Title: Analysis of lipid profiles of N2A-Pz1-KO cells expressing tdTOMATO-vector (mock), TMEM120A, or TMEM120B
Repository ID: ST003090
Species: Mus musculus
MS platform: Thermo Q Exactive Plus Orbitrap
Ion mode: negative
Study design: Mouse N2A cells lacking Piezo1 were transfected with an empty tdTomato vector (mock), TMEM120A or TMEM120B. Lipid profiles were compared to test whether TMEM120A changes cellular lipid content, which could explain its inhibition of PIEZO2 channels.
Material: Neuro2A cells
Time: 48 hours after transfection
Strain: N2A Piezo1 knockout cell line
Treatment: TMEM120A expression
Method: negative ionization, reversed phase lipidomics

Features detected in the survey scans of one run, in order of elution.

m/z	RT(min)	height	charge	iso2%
810.5647	14.19	1.1e5	1	-
626.5282	14.19	9.2e4	-	-
709.5636	14.19	7.7e4	-	-
828.5650	14.19	7.5e4	-	-
461.0145	14.19	4.5e4	-	-
211.1339	14.20	5.8e4	-	-
627.5316	14.21	2.8e5	-	-
859.6467	14.21	1.8e5	-	-
533.9999	14.21	8.9e4	-	-
1006.7359	14.21	6.7e4	1	-
654.5504	14.21	6.3e4	-	-
877.5796	14.21	6.0e4	-	-
460.3298	14.21	4.8e4	-	-
651.5761	14.22	2.7e5	1	-
699.5427	14.22	1.8e5	-	-
850.5616	14.22	1.2e5	-	-
845.6494	14.22	7.8e4	-	-
901.6003	14.22	5.4e4	-	-
914.6130	14.22	4.0e4	-	-
827.5628	14.23	2.8e5	-	-
955.6492	14.23	1.9e5	-	-
875.6169	14.23	1.5e5	1	-
706.6809	14.23	9.6e4	-	-
615.4632	14.23	9.4e4	-	-
241.1446	14.23	5.6e4	-	-
892.6098	14.23	5.1e4	-	-
596.5449	14.23	4.6e4	-	-
835.5676	14.23	4.5e4	-	-
201.0255	14.23	4.5e4	-	-
780.5847	14.24	1.8e5	-	-
653.5471	14.24	1.1e5	-	-
876.5765	14.24	8.8e4	-	-
481.4260	14.24	7.9e4	-	-
407.3892	14.24	6.6e4	-	-
830.5934	14.24	6.1e4	-	-
821.5697	14.24	4.8e4	-	-
729.6199	14.24	4.4e4	-	-
289.0341	14.24	4.0e4	-	-
782.5875	14.24	1.1e5	-	-
783.5753	14.24	9.7e4	-	-
669.5111	14.24	9.3e4	-	-
601.4599	14.24	8.0e4	-	-
215.0924	14.24	4.3e4	-	-
922.6568	14.25	1.7e5	1	-
609.9020	14.25	9.2e4	-	-
1095.2520	14.25	6.8e4	-	-
760.5835	14.25	6.7e4	-	-
628.4793	14.25	6.3e4	-	-
225.1496	14.25	5.2e4	-	-
754.6225	14.26	1.7e5	-	-
699.5216	14.26	1.1e5	-	-
853.5803	14.26	8.5e4	-	-
309.2798	14.26	3.9e4	-	-
758.5728	14.27	2.1e5	-	-
705.6777	14.27	2.1e5	-	-
844.6463	14.27	1.2e5	-	-
783.5910	14.27	7.0e4	-	-
706.5677	14.27	6.8e4	-	-
1032.7509	14.27	5.9e4	-	-
213.1496	14.27	5.7e4	-	-
313.1648	14.27	4.6e4	-	-
315.2287	14.27	4.0e4	-	-
868.6466	14.28	1.7e5	1	-
638.5728	14.28	1.6e5	1	-
831.6606	14.28	1.6e5	-	-
653.5267	14.28	1.1e5	-	-
443.0662	14.28	5.5e4	-	-
389.2695	14.28	4.6e4	-	-
270.2519	14.28	4.4e4	-	-
675.5219	14.29	2.7e5	-	-
889.6371	14.29	1.8e5	-	-
852.5774	14.29	1.5e5	-	-
743.5797	14.29	7.5e4	-	-
1096.2460	14.29	6.5e4	-	-
950.6745	14.29	6.4e4	-	-
600.5319	14.29	5.8e4	-	-
853.6403	14.29	4.6e4	-	-
613.5051	14.29	4.5e4	-	-
705.5648	14.30	2.7e5	-	-
809.6048	14.30	2.4e5	-	-
1094.2485	14.30	1.7e5	-	-
820.5875	14.30	1.7e5	-	-
1121.2668	14.30	1.6e5	1	-
627.5512	14.30	1.3e5	-	-
627.5114	14.30	1.1e5	-	-
788.9771	14.30	4.7e4	-	-
202.9396	14.30	3.9e4	-	-
759.5786	14.30	1.4e5	-	-
887.6600	14.30	1.2e5	-	-
773.5800	14.30	1.0e5	-	-
1120.2986	14.30	9.8e4	-	-
810.5979	14.30	9.1e4	-	-
651.9120	14.30	8.8e4	-	-
755.6260	14.30	8.3e4	-	-
537.4884	14.30	8.0e4	-	-
625.5797	14.30	6.7e4	-	-
627.4762	14.30	5.4e4	-	-
932.6063	14.30	3.8e4	-	-
555.4265	14.31	6.3e4	-	-
488.3824	14.31	5.1e4	-	-
626.5478	14.32	2.9e5	-	-
821.5911	14.32	1.0e5	-	-
695.5288	14.32	8.2e4	-	-
810.6085	14.32	7.5e4	-	-
928.6840	14.32	5.8e4	-	-
835.6195	14.33	3.1e5	-	-
886.6567	14.33	2.5e5	-	-
717.5814	14.33	7.3e4	-	-
673.4829	14.33	4.7e4	-	-
557.4782	14.33	4.7e4	-	-
599.5284	14.34	1.2e5	-	-
742.5759	14.34	1.2e5	-	-
611.5733	14.34	8.8e4	-	-
836.6594	14.34	8.2e4	-	-
837.6279	14.34	5.5e4	-	-
410.4083	14.34	4.4e4	-	-
894.6617	14.35	2.9e5	1	-
813.5840	14.35	1.6e5	-	-
594.9631	14.35	5.0e4	-	-
527.3949	14.36	1.6e5	-	-
598.5415	14.36	7.1e4	-	-
848.6869	14.36	6.7e4	-	-
723.5362	14.36	5.1e4	-	-
289.0340	14.36	5.0e4	-	-
253.1445	14.36	5.0e4	-	-
527.4463	14.36	4.3e4	-	-
808.6022	14.37	2.7e5	-	-
675.6675	14.37	2.0e5	-	-
690.5727	14.37	7.1e4	-	-
316.9075	14.37	6.0e4	-	-
389.2892	14.37	5.5e4	-	-
797.6445	14.37	5.1e4	-	-
759.6092	14.37	5.1e4	-	-
781.5969	14.37	3.0e5	-	-
908.6982	14.37	2.5e5	1	-
836.5821	14.37	5.2e4	-	-
315.2287	14.37	4.8e4	-	-
361.2573	14.37	4.0e4	-	-
860.0672	14.38	1.2e5	1	-
883.6657	14.38	9.0e4	-	-
622.5201	14.38	5.2e4	-	-
291.9886	14.38	4.9e4	-	-
714.5984	14.38	4.5e4	-	-
953.6982	14.39	2.0e5	-	-
934.7130	14.39	1.9e5	-	-
874.7006	14.39	1.5e5	-	-
836.6255	14.39	1.4e5	-	-
870.6985	14.39	7.0e4	-	-
888.6632	14.39	5.0e4	-	-
255.1602	14.39	4.7e4	-	-
639.5207	14.40	1.2e5	1	-
927.6800	14.40	1.1e5	-	-
825.6047	14.40	9.2e4	1	-
645.5579	14.40	7.1e4	-	-
1046.3284	14.40	6.0e4	-	-
538.5199	14.40	4.8e4	-	-
624.9194	14.40	4.7e4	-	-
906.6614	14.40	4.4e4	-	-
850.6487	14.41	2.0e5	1	-
933.7086	14.41	1.4e5	-	-
882.6612	14.41	1.3e5	-	-
676.6708	14.41	9.0e4	-	-
784.5866	14.41	8.9e4	-	-
999.5730	14.41	8.2e4	-	-
958.6677	14.41	6.5e4	-	-
861.6721	14.41	4.7e4	-	-
477.0272	14.41	4.5e4	-	-
315.2539	14.41	4.2e4	-	-
627.5679	14.42	1.8e5	1	-
630.5408	14.42	1.2e5	1	-
211.1340	14.42	5.0e4	-	-
910.6559	14.42	4.9e4	-	-
695.5480	14.42	4.8e4	-	-
242.2206	14.42	4.3e4	-	-
910.7051	14.42	4.2e4	-	-
866.6312	14.42	4.0e4	-	-
812.5807	14.43	3.0e5	-	-
851.6172	14.43	1.2e5	-	-
860.5690	14.43	9.7e4	-	-
920.6774	14.43	4.0e4	-	-
877.6660	14.43	2.7e5	1	-
936.6718	14.43	1.9e5	-	-
847.6487	14.43	9.5e4	-	-
940.6667	14.43	7.6e4	-	-
528.3983	14.43	5.9e4	-	-
461.0145	14.43	5.7e4	-	-
269.0881	14.43	4.0e4	-	-
628.5437	14.44	3.1e5	1	-
678.5413	14.44	1.9e5	1	-
656.5671	14.44	1.8e5	-	-
820.6460	14.44	1.5e5	-	-
1129.5937	14.44	1.0e5	-	-
457.4069	14.45	1.4e5	-	-
277.1445	14.45	3.9e4	-	-
501.4136	14.46	5.4e4	-	-
431.3661	14.46	4.2e4	-	-
877.6322	14.47	1.9e5	1	-
937.6749	14.47	1.3e5	-	-
226.0576	14.47	8.6e4	-	-
496.4369	14.47	7.3e4	-	-
